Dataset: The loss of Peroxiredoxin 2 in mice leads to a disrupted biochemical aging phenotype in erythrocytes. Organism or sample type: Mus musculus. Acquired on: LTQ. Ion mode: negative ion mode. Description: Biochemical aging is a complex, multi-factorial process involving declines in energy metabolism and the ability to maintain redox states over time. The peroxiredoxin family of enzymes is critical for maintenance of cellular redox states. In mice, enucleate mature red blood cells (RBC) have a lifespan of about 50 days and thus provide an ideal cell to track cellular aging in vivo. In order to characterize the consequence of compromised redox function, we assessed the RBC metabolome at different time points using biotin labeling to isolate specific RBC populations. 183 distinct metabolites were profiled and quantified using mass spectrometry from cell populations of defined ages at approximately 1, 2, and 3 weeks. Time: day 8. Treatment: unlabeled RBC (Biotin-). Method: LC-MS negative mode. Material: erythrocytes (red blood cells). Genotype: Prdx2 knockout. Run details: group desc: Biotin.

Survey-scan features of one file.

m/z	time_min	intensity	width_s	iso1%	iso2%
315.7	7.18	1.1e3	10	-	-
264.2	7.18	9.4e2	14	-	-
316.4	7.19	2.0e3	9	-	-
274.6	7.21	1.4e3	3	-	-
204.2	7.21	1.2e3	14	-	-
272.9	7.21	1.0e3	4	-	-
267.2	7.22	1.1e3	6	-	-
260.5	7.23	1.1e3	4	-	-
294.9	7.24	1.3e3	3	-	-
330.7	7.24	1.0e3	9	-	-
286.3	7.24	9.3e2	6	-	-
274.9	7.24	1.1e3	12	-	-
286.7	7.28	1.4e3	3	-	-
287.2	7.31	1.3e3	8	-	-
351.2	7.31	1.1e3	6	-	-
224.0	7.32	1.2e3	11	-	-
315.1	7.41	1.1e3	2	-	-
260.8	7.42	1.1e3	3	-	-
272.5	7.44	1.0e3	4	-	-
314.6	7.47	9.6e2	3	-	-
